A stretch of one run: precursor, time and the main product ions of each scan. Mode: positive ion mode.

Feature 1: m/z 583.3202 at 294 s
1) 107.085:40
2) 124.080:45
3) 163.115:49
4) 210.099:47
5) 227.129:58
6) 489.134:49
7) 547.344:42
8) 580.339:71
9) 581.299:93
10) 581.333:100

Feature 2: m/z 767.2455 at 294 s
1) 137.063:3
2) 365.062:38
3) 366.065:16
4) 367.071:3
5) 395.110:100
6) 395.242:5
7) 396.113:28
8) 397.118:5
9) 413.126:3
10) 763.453:4

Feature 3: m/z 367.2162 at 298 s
1) 107.085:8
2) 123.040:7
3) 181.123:8
4) 191.141:9
5) 233.150:13
6) 306.196:8
7) 347.036:8
8) 355.689:8
9) 364.244:8
10) 365.137:100

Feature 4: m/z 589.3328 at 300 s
1) 213.112:35
2) 227.128:54
3) 383.206:56
4) 401.218:100
5) 415.233:69
6) 416.237:25
7) 553.303:72
8) 554.305:37
9) 571.311:52
10) 572.311:36

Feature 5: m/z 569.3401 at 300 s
1) 159.081:9
2) 163.114:9
3) 240.231:11
4) 289.089:9
5) 382.319:9
6) 397.222:13
7) 553.305:10
8) 567.255:12
9) 567.345:13
10) 569.332:100

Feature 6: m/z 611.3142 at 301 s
1) 131.071:85
2) 182.119:67
3) 200.035:67
4) 227.129:72
5) 249.103:64
6) 291.161:92
7) 335.229:100
8) 403.246:72
9) 502.204:64
10) 609.325:95

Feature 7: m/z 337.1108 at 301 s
1) 107.087:61
2) 110.973:67
3) 150.982:67
4) 224.055:67
5) 243.108:61
6) 267.001:61
7) 273.147:61
8) 321.163:61
9) 335.180:70
10) 335.223:100

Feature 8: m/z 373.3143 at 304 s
1) 123.115:4
2) 178.999:4
3) 228.126:4
4) 234.884:4
5) 254.248:100
6) 255.248:30
7) 317.093:4
8) 334.060:4
9) 337.236:7
10) 354.662:5

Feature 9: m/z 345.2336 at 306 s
1) 101.061:24
2) 105.032:38
3) 111.043:63
4) 129.056:100
5) 163.076:35
6) 163.148:30
7) 181.159:61
8) 199.169:62
9) 309.207:26
10) 327.216:20

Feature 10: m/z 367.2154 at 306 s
1) 165.055:4
2) 195.114:6
3) 203.177:5
4) 266.115:7
5) 270.776:7
6) 280.124:6
7) 325.080:8
8) 333.268:5
9) 365.135:100
10) 365.242:8

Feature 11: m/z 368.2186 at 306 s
1) 91.053:44
2) 155.146:34
3) 228.231:41
4) 244.098:32
5) 321.163:32
6) 326.149:32
7) 348.255:34
8) 351.215:37
9) 365.141:66
10) 366.140:100

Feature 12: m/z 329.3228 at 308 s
1) 105.033:4
2) 149.059:10
3) 268.264:100
4) 269.267:20
5) 270.273:3
6) 293.211:2

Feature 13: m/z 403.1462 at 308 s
1) 183.030:51
2) 253.050:37
3) 297.038:63
4) 311.055:37
5) 315.051:58
6) 316.052:38
7) 329.065:35
8) 373.091:100
9) 388.110:42
10) 401.227:43

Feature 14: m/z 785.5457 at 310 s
1) 268.264:83
2) 269.267:17
3) 270.269:2
4) 371.327:100
5) 372.330:22
6) 373.332:3

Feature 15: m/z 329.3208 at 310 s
1) 107.050:7
2) 149.065:18
3) 243.043:6
4) 268.263:100
5) 269.265:15
6) 280.147:7
7) 299.122:7
8) 306.171:8
9) 310.278:7
10) 329.317:35

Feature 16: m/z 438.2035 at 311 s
1) 163.131:59
2) 167.142:65
3) 185.139:62
4) 192.093:65
5) 295.137:70
6) 338.316:100
7) 339.323:62
8) 403.260:65
9) 420.295:62
10) 436.285:92

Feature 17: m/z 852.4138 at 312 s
1) 119.091:9
2) 221.151:8
3) 243.103:8
4) 417.220:11
5) 437.193:100
6) 438.194:40
7) 571.377:9
8) 673.576:8
9) 831.472:8
10) 850.047:12

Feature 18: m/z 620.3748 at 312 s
1) 227.128:32
2) 397.222:29
3) 398.223:22
4) 415.233:100
5) 416.237:34
6) 567.315:24
7) 568.318:28
8) 585.327:48
9) 586.334:15
10) 603.343:14

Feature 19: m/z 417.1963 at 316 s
1) 91.057:8
2) 119.086:100
3) 120.090:15
4) 133.062:9
5) 135.076:13
6) 136.085:9
7) 175.042:10
8) 276.224:9
9) 299.277:9
10) 397.269:9

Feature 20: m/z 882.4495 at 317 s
1) 155.070:100
2) 156.072:31
3) 183.105:21
4) 217.106:30
5) 465.228:24
6) 601.231:23
7) 865.406:47
8) 866.402:37
9) 879.470:23
10) 882.437:84

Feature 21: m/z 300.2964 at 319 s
1) 111.117:14
2) 121.098:12
3) 187.043:10
4) 221.145:10
5) 258.253:14
6) 264.273:10
7) 275.258:16
8) 281.208:9
9) 282.279:100
10) 283.285:23

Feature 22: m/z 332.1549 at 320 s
1) 105.035:17
2) 106.037:5
3) 125.097:3
4) 141.131:3
5) 149.060:100
6) 150.063:16
7) 195.139:3
8) 253.224:3
9) 295.231:5
10) 330.349:3

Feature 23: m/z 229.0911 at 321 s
1) 95.049:18
2) 105.034:63
3) 122.106:14
4) 150.965:13
5) 151.039:100
6) 152.044:24
7) 155.987:13
8) 198.002:15
9) 219.057:14
10) 227.160:24

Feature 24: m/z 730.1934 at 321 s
1) 105.032:15
2) 149.058:21
3) 179.002:11
4) 197.014:12
5) 215.019:10
6) 337.108:9
7) 416.066:60
8) 417.069:27
9) 434.074:100
10) 435.081:8

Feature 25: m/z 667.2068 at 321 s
1) 199.167:6
2) 334.098:7
3) 337.103:6
4) 337.210:5
5) 353.077:100
6) 353.222:6
7) 354.081:22
8) 355.077:13
9) 446.223:5
10) 496.282:5

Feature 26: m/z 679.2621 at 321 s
1) 149.102:9
2) 183.109:8
3) 214.126:8
4) 267.053:8
5) 337.106:53
6) 338.108:17
7) 363.183:10
8) 365.136:100
9) 366.140:22
10) 521.263:8

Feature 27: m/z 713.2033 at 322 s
1) 149.059:15
2) 160.991:9
3) 197.006:11
4) 215.025:9
5) 249.040:11
6) 285.060:11
7) 371.080:14
8) 399.075:100
9) 400.078:12
10) 417.085:31

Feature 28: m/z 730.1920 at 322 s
1) 105.034:14
2) 149.060:28
3) 179.001:10
4) 215.026:9
5) 312.041:12
6) 371.078:9
7) 416.065:68
8) 417.069:21
9) 434.076:100
10) 435.076:30

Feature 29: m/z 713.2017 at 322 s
1) 105.033:13
2) 149.061:31
3) 179.003:11
4) 197.013:12
5) 215.022:21
6) 267.054:11
7) 399.075:100
8) 400.081:20
9) 401.088:11
10) 417.086:38

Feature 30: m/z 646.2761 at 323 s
1) 105.034:12
2) 149.060:51
3) 150.063:6
4) 315.124:19
5) 316.123:5
6) 317.128:2
7) 332.150:6
8) 337.105:100

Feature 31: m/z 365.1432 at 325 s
1) 158.074:69
2) 169.104:93
3) 209.157:83
4) 217.195:86
5) 221.154:69
6) 238.220:76
7) 243.121:83
8) 299.157:69
9) 323.164:100
10) 326.896:72

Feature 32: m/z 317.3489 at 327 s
1) 105.033:30
2) 133.104:10
3) 149.060:100
4) 150.064:27
5) 151.070:9
6) 163.149:9
7) 175.147:11
8) 245.227:13
9) 263.234:9
10) 281.250:13

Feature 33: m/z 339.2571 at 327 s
1) 171.111:3
2) 173.130:3
3) 180.089:3
4) 184.014:3
5) 196.043:3
6) 212.090:4
7) 243.180:4
8) 277.008:3
9) 337.104:100
10) 337.228:8

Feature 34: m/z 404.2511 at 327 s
1) 107.050:11
2) 135.079:27
3) 161.097:13
4) 173.094:8
5) 191.107:100
6) 192.110:14
7) 237.149:83
8) 238.152:14
9) 245.139:8
10) 371.244:8

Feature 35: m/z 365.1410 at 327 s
1) 107.017:6
2) 121.069:6
3) 123.075:7
4) 163.078:6
5) 173.105:7
6) 261.112:6
7) 295.048:6
8) 347.178:6
9) 362.686:6
10) 365.137:100

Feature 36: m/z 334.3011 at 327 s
1) 105.035:27
2) 149.060:100
3) 150.062:22
4) 167.145:5
5) 193.158:6
6) 207.181:8
7) 245.224:6
8) 263.241:10
9) 299.260:7
10) 332.314:17

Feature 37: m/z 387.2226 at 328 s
1) 135.078:11
2) 147.077:16
3) 173.096:29
4) 191.106:100
5) 192.112:24
6) 227.134:14
7) 237.148:54
8) 254.248:28
9) 283.279:10
10) 385.239:12

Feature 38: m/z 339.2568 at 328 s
1) 97.968:4
2) 140.119:4
3) 144.963:4
4) 210.128:4
5) 248.122:4
6) 279.153:4
7) 319.192:4
8) 336.095:4
9) 337.105:100
10) 337.232:5

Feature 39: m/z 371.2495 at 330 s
1) 102.095:38
2) 125.095:79
3) 127.109:51
4) 153.092:33
5) 171.103:54
6) 180.107:33
7) 189.114:100
8) 227.128:72
9) 323.308:32
10) 333.199:36

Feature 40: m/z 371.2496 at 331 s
1) 107.091:42
2) 125.095:69
3) 127.113:78
4) 147.116:44
5) 171.102:78
6) 189.111:100
7) 201.156:42
8) 227.130:85
9) 355.244:65
10) 369.260:58

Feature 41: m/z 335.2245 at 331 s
1) 105.033:39
2) 106.038:41
3) 139.994:37
4) 149.062:100
5) 150.063:59
6) 163.119:49
7) 293.224:41
8) 333.207:71
9) 333.315:37

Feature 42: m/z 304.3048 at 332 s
1) 91.056:59
2) 105.070:34
3) 191.185:40
4) 203.121:48
5) 207.104:36
6) 212.236:100
7) 226.214:28
8) 259.213:60
9) 285.278:62

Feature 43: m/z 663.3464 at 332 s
1) 165.092:67
2) 183.119:72
3) 249.109:89
4) 348.185:64
5) 379.215:69
6) 415.232:67
7) 433.187:64
8) 585.266:78
9) 619.354:100
10) 636.250:64

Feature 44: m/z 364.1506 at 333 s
1) 105.070:57
2) 133.060:69
3) 164.075:63
4) 221.148:63
5) 250.961:69
6) 305.115:100
7) 323.119:69
8) 331.155:57
9) 341.133:89
10) 359.141:97

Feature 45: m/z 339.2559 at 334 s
1) 138.991:8
2) 149.022:8
3) 173.130:8
4) 215.184:7
5) 322.172:8
6) 323.226:7
7) 337.104:100
8) 337.236:8
9) 337.281:7
10) 339.251:38

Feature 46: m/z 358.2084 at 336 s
1) 105.034:22
2) 135.085:14
3) 148.121:8
4) 163.075:35
5) 175.129:8
6) 191.107:100
7) 192.107:13
8) 250.070:10
9) 356.205:10
10) 356.354:13

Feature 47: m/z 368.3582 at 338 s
1) 135.084:6
2) 144.908:7
3) 197.074:6
4) 199.067:6
5) 216.180:7
6) 278.230:7
7) 327.173:8
8) 365.136:6
9) 366.137:27
10) 368.353:100

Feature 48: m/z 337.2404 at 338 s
1) 129.066:100
2) 169.096:77
3) 179.143:92
4) 200.984:92
5) 245.230:77
6) 251.197:100
7) 293.222:58
8) 308.664:77
9) 309.202:77
10) 325.142:92

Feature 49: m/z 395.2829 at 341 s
1) 93.072:55
2) 133.083:100
3) 133.104:63
4) 195.117:63
5) 207.130:58
6) 258.174:63
7) 289.173:61
8) 309.167:55
9) 313.144:58
10) 357.258:55

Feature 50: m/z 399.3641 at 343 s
1) 97.035:3
2) 115.052:2
3) 221.225:2
4) 232.098:2
5) 296.231:2
6) 296.295:100
7) 297.296:23
8) 337.181:2
9) 353.159:2
10) 366.170:2

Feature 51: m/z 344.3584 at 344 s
1) 105.033:27
2) 115.085:17
3) 116.070:17
4) 136.994:15
5) 151.109:17
6) 163.074:100
7) 164.079:24
8) 228.164:17
9) 326.038:17
10) 342.355:55

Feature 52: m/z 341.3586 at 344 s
1) 105.035:33
2) 106.039:16
3) 107.048:15
4) 125.097:15
5) 131.985:15
6) 163.077:100
7) 184.102:15
8) 292.935:16
9) 296.294:53
10) 323.186:15

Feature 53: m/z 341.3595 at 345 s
1) 102.093:22
2) 105.035:80
3) 109.102:33
4) 125.130:22
5) 161.061:24
6) 163.075:100
7) 296.294:77
8) 297.295:42
9) 299.147:23
10) 339.116:26

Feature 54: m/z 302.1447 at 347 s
1) 105.035:28
2) 152.186:6
3) 153.125:6
4) 163.076:100
5) 164.079:12
6) 221.059:6
7) 232.086:6
8) 244.148:6
9) 258.254:6
10) 300.283:6

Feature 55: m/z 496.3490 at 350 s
1) 104.108:58
2) 108.087:14
3) 125.000:29
4) 131.084:13
5) 165.172:13
6) 184.074:100
7) 351.122:13
8) 377.750:15
9) 407.728:14
10) 478.330:26

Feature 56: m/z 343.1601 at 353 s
1) 105.034:49
2) 106.035:7
3) 138.090:7
4) 145.107:5
5) 163.076:100
6) 164.079:15
7) 235.143:6
8) 341.204:5
9) 341.242:20
10) 341.356:13

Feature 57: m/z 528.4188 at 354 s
1) 133.086:11
2) 135.116:15
3) 177.114:11
4) 276.162:8
5) 362.130:20
6) 371.227:10
7) 511.385:100
8) 512.387:10
9) 513.384:10
10) 528.412:62

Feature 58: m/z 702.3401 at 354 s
1) 105.035:12
2) 163.076:28
3) 164.079:4
4) 343.154:11
5) 344.156:5
6) 365.137:100

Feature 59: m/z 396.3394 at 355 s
1) 133.087:14
2) 177.112:19
3) 229.217:10
4) 239.150:47
5) 273.239:8
6) 318.699:10
7) 379.127:10
8) 379.305:100
9) 380.310:20
10) 381.311:12

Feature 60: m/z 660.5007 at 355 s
1) 110.105:28
2) 141.161:29
3) 177.109:37
4) 273.241:47
5) 335.188:28
6) 353.214:36
7) 365.138:100
8) 390.059:28
9) 643.460:66
10) 644.468:88

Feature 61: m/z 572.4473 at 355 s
1) 133.085:22
2) 134.087:14
3) 221.137:19
4) 229.216:37
5) 265.165:17
6) 273.244:18
7) 317.271:15
8) 415.255:21
9) 555.410:100
10) 556.410:36

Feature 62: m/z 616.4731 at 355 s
1) 117.089:17
2) 133.086:30
3) 177.110:26
4) 221.135:22
5) 273.244:21
6) 309.195:29
7) 365.140:22
8) 459.280:17
9) 599.436:100
10) 600.437:40

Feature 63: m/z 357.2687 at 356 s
1) 105.034:46
2) 139.111:3
3) 159.978:3
4) 163.075:100
5) 164.085:3
6) 284.138:3
7) 303.215:4
8) 337.280:5
9) 355.205:2
10) 357.264:11

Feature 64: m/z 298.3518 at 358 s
1) 127.075:96
2) 135.082:80
3) 135.119:96
4) 239.243:60
5) 254.073:100
6) 257.251:92
7) 269.068:76
8) 275.250:68
9) 281.043:84
10) 283.234:76

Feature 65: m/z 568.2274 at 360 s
1) 105.034:25
2) 149.060:100
3) 150.063:13
4) 193.086:45
5) 194.089:11
6) 341.102:58
7) 342.105:14
8) 343.111:7
9) 385.129:8
10) 566.336:6

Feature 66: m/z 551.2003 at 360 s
1) 105.034:27
2) 135.047:7
3) 149.060:100
4) 150.062:13
5) 193.087:27
6) 237.166:6
7) 322.201:6
8) 341.099:8
9) 497.324:7
10) 508.968:7

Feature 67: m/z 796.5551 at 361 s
1) 127.111:44
2) 233.194:100
3) 253.031:43
4) 321.170:43
5) 327.029:46
6) 403.200:44
7) 551.316:46
8) 779.533:80
9) 782.466:50
10) 794.491:48

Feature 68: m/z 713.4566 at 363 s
1) 105.036:5
2) 125.063:5
3) 163.077:9
4) 365.136:46
5) 366.139:100
6) 367.053:5
7) 367.142:79
8) 368.145:32
9) 368.216:8
10) 710.502:5

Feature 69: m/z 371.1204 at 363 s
1) 105.034:77
2) 106.038:19
3) 163.076:100
4) 164.078:19
5) 235.007:15
6) 283.262:22
7) 293.035:10
8) 311.098:10
9) 353.263:11
10) 368.145:21

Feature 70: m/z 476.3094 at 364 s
1) 107.050:17
2) 132.102:11
3) 135.080:21
4) 161.093:9
5) 163.075:10
6) 191.107:100
7) 192.110:15
8) 309.207:32
9) 310.210:10
10) 323.166:14

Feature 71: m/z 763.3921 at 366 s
1) 146.981:3
2) 221.056:4
3) 321.143:6
4) 365.136:13
5) 366.137:4
6) 421.233:100
7) 422.236:23
8) 423.236:5

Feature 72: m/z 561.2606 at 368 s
1) 105.033:15
2) 245.138:13
3) 307.263:12
4) 337.110:12
5) 355.119:18
6) 362.132:20
7) 390.176:100
8) 390.673:31
9) 391.177:24
10) 391.682:11

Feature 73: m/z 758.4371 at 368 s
1) 146.981:7
2) 199.081:4
3) 221.054:5
4) 321.144:8
5) 365.135:8
6) 399.250:32
7) 400.253:6
8) 421.232:100
9) 435.088:15
10) 437.085:5

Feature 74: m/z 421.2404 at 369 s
1) 104.009:7
2) 129.059:7
3) 149.022:11
4) 172.970:7
5) 321.142:10
6) 334.270:7
7) 365.136:13
8) 405.322:9
9) 419.272:10
10) 421.235:100

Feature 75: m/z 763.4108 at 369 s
1) 123.084:6
2) 146.981:9
3) 171.106:6
4) 203.048:8
5) 321.145:7
6) 365.135:20
7) 366.133:12
8) 421.232:100
9) 422.234:18
10) 423.235:7

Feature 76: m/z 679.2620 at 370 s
1) 135.079:17
2) 227.197:13
3) 337.106:47
4) 338.113:29
5) 365.136:100
6) 366.137:13
7) 367.140:16
8) 402.821:11
9) 412.184:10
10) 599.410:10

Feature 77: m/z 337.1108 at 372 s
1) 155.139:8
2) 175.032:8
3) 177.047:10
4) 261.231:8
5) 289.894:9
6) 316.071:10
7) 319.196:9
8) 319.228:14
9) 335.123:14
10) 337.106:100

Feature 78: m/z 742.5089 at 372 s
1) 133.085:23
2) 227.199:100
3) 228.207:39
4) 365.134:15
5) 399.177:11
6) 480.113:10
7) 615.012:11
8) 725.474:38
9) 726.479:13
10) 739.431:12

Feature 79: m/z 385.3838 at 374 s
1) 109.104:6
2) 214.071:6
3) 225.098:6
4) 227.056:5
5) 316.179:7
6) 324.326:100
7) 325.330:35
8) 326.336:7
9) 381.200:5
10) 385.379:78

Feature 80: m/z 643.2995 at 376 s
1) 227.199:9
2) 228.205:5
3) 301.136:7
4) 326.063:3
5) 359.284:3
6) 365.136:100
7) 366.138:34
8) 367.144:11
9) 381.125:5
10) 627.463:4

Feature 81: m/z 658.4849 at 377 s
1) 215.167:10
2) 227.201:100
3) 228.204:26
4) 309.244:10
5) 381.169:11
6) 383.205:12
7) 398.115:13
8) 641.452:12
9) 642.451:15
10) 656.460:13

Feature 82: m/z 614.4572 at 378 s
1) 133.085:15
2) 227.200:100
3) 228.207:17
4) 273.242:12
5) 301.142:16
6) 337.105:75
7) 338.106:16
8) 597.422:32
9) 598.425:19
10) 614.450:78

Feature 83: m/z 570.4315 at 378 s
1) 149.024:21
2) 205.088:7
3) 221.130:8
4) 227.201:100
5) 228.205:16
6) 255.232:9
7) 279.159:10
8) 301.145:16
9) 553.395:44
10) 554.403:22

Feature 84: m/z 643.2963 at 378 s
1) 133.085:5
2) 206.101:5
3) 227.203:7
4) 255.229:9
5) 301.146:10
6) 365.135:100
7) 366.139:32
8) 367.103:18
9) 388.243:5
10) 491.696:5

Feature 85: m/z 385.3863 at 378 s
1) 137.981:5
2) 143.081:6
3) 167.058:5
4) 181.056:5
5) 209.958:7
6) 324.325:100
7) 325.329:31
8) 369.182:5
9) 372.708:5
10) 383.204:11

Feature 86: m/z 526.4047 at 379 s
1) 133.089:12
2) 177.111:15
3) 211.060:7
4) 227.201:100
5) 228.204:23
6) 401.242:8
7) 409.295:8
8) 452.765:7
9) 509.365:28
10) 518.309:7

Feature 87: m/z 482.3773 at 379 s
1) 133.086:15
2) 161.073:10
3) 227.201:100
4) 228.206:10
5) 341.266:10
6) 443.199:9
7) 465.342:22
8) 466.349:11
9) 467.344:12
10) 482.370:8

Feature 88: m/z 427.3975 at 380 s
1) 324.326:100
2) 325.329:25
3) 326.335:6

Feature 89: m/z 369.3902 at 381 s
1) 92.060:7
2) 177.005:7
3) 219.033:7
4) 287.250:8
5) 324.326:100
6) 325.327:23
7) 326.330:13
8) 327.198:12
9) 340.020:7
10) 345.215:7

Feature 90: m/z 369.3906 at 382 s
1) 116.063:10
2) 147.080:8
3) 165.095:9
4) 265.062:8
5) 265.208:8
6) 307.101:8
7) 324.325:100
8) 325.330:13
9) 327.196:14
10) 367.139:12

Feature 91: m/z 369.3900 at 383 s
1) 99.047:14
2) 129.064:12
3) 203.177:11
4) 296.258:13
5) 311.279:12
6) 319.236:12
7) 324.324:100
8) 325.328:30
9) 326.341:16
10) 367.138:29

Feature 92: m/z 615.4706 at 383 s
1) 97.101:7
2) 155.127:6
3) 177.120:5
4) 266.112:6
5) 319.225:100
6) 320.227:20
7) 321.233:6
8) 371.217:7
9) 393.220:6
10) 613.388:14

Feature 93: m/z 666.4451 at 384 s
1) 125.000:23
2) 184.073:100
3) 185.075:42
4) 186.078:15
5) 219.116:12
6) 255.233:12
7) 319.222:12
8) 369.165:12
9) 371.162:13
10) 664.429:13

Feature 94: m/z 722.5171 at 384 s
1) 198.111:44
2) 221.142:62
3) 247.204:48
4) 365.132:59
5) 379.153:63
6) 617.426:54
7) 705.480:100
8) 707.458:40
9) 716.969:40
10) 719.388:49

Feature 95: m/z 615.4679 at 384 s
1) 191.103:6
2) 221.138:7
3) 229.079:5
4) 254.136:6
5) 273.222:6
6) 291.233:9
7) 319.224:100
8) 320.227:17
9) 419.176:7
10) 613.396:13

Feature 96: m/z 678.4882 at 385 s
1) 125.004:12
2) 163.113:13
3) 177.111:20
4) 337.103:31
5) 365.133:100
6) 366.140:16
7) 379.151:27
8) 514.369:12
9) 661.451:68
10) 662.459:39

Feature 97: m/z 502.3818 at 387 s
1) 221.134:15
2) 291.231:17
3) 335.260:13
4) 359.208:35
5) 360.207:18
6) 407.337:38
7) 408.341:22
8) 424.365:30
9) 485.345:100
10) 486.348:31

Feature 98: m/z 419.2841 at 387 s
1) 141.114:28
2) 149.097:28
3) 163.076:100
4) 279.206:28
5) 344.278:32
6) 371.163:28
7) 416.295:28
8) 417.305:21

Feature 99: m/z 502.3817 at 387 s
1) 133.085:16
2) 177.113:9
3) 359.206:43
4) 360.209:9
5) 407.336:72
6) 408.339:28
7) 424.365:27
8) 425.365:15
9) 485.348:100
10) 486.349:14

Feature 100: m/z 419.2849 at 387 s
1) 105.035:30
2) 112.081:24
3) 119.087:23
4) 163.077:100
5) 164.078:42
6) 295.123:30
7) 329.201:27
8) 371.213:24
9) 390.235:27
10) 417.327:27

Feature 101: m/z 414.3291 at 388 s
1) 110.101:10
2) 121.065:9
3) 133.087:22
4) 163.075:14
5) 209.116:9
6) 271.153:100
7) 272.158:24
8) 273.159:11
9) 397.296:30
10) 398.298:11

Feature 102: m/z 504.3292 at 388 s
1) 177.112:10
2) 359.207:30
3) 407.338:100
4) 407.394:15
5) 408.342:37
6) 424.362:45
7) 425.366:21
8) 485.348:52
9) 486.351:13
10) 502.374:25

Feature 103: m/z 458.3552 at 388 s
1) 133.086:15
2) 209.119:15
3) 271.159:15
4) 291.227:18
5) 315.179:100
6) 316.186:24
7) 335.256:12
8) 426.325:12
9) 441.318:63
10) 442.325:19

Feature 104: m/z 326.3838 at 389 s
1) 117.091:57
2) 121.104:71
3) 127.111:63
4) 183.104:54
5) 197.091:63
6) 247.046:69
7) 263.246:57
8) 281.253:54
9) 285.277:100
10) 324.328:57

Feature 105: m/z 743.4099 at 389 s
1) 313.271:5
2) 319.222:5
3) 445.220:5
4) 483.367:100
5) 484.373:42
6) 485.373:5
7) 487.157:5
8) 737.981:7
9) 741.363:5
10) 741.474:5

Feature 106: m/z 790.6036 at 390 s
1) 125.132:48
2) 177.113:48
3) 200.075:57
4) 227.131:50
5) 258.251:62
6) 315.295:50
7) 319.189:50
8) 523.295:50
9) 773.549:100
10) 786.347:57

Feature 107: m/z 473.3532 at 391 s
1) 133.088:59
2) 144.074:89
3) 177.111:66
4) 189.036:57
5) 221.139:75
6) 301.220:100
7) 306.126:57
8) 362.216:57
9) 456.365:61
10) 464.336:73

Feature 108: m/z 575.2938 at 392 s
1) 105.036:89
2) 149.060:53
3) 163.076:81
4) 193.087:82
5) 253.205:53
6) 265.161:65
7) 455.321:65
8) 491.344:53
9) 573.238:53
10) 573.394:100

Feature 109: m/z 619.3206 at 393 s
1) 142.939:30
2) 195.062:27
3) 239.085:44
4) 283.114:26
5) 355.235:32
6) 499.361:100
7) 500.366:48
8) 599.471:23
9) 616.489:50
10) 617.263:35

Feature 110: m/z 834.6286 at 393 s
1) 155.070:40
2) 161.131:35
3) 167.984:35
4) 304.157:35
5) 799.458:35
6) 801.393:40
7) 817.586:100
8) 818.603:43
9) 819.448:35
10) 831.563:37

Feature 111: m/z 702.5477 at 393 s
1) 133.089:13
2) 221.136:13
3) 365.138:21
4) 537.843:9
5) 685.510:32
6) 686.503:16
7) 687.511:9
8) 689.422:9
9) 699.453:18
10) 702.539:100

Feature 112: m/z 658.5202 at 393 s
1) 133.087:88
2) 265.162:90
3) 345.238:70
4) 482.387:90
5) 517.370:58
6) 561.406:74
7) 641.481:70
8) 642.490:100
9) 643.494:56
10) 656.473:56

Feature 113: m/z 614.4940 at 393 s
1) 133.085:38
2) 221.139:21
3) 271.261:21
4) 315.292:17
5) 415.257:18
6) 499.357:19
7) 533.343:19
8) 597.451:100
9) 599.469:24
10) 612.467:22

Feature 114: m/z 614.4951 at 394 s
1) 133.085:25
2) 265.167:47
3) 315.289:37
4) 337.100:35
5) 415.255:28
6) 416.260:27
7) 449.366:24
8) 597.458:100
9) 598.464:58
10) 612.890:25

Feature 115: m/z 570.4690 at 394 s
1) 133.087:38
2) 177.116:24
3) 183.212:19
4) 315.294:14
5) 371.224:17
6) 372.227:15
7) 553.431:100
8) 554.431:30
9) 555.440:16
10) 556.444:16

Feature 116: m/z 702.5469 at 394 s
1) 133.086:14
2) 177.115:8
3) 221.139:7
4) 265.167:6
5) 365.142:13
6) 605.424:15
7) 606.419:8
8) 685.508:19
9) 686.510:6
10) 702.538:100

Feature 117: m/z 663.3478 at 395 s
1) 142.938:15
2) 195.056:14
3) 239.087:15
4) 265.106:17
5) 283.111:14
6) 351.211:14
7) 415.243:14
8) 543.388:100
9) 544.386:37
10) 660.514:31

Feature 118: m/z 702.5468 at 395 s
1) 133.087:48
2) 177.115:24
3) 189.039:23
4) 365.134:37
5) 381.367:23
6) 503.303:43
7) 605.422:100
8) 606.433:64
9) 685.508:92
10) 686.507:45

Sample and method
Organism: Homo sapiens
Instrument: maXis
Preparation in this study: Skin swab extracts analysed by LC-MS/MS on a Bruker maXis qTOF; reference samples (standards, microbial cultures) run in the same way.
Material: skin swab
Project: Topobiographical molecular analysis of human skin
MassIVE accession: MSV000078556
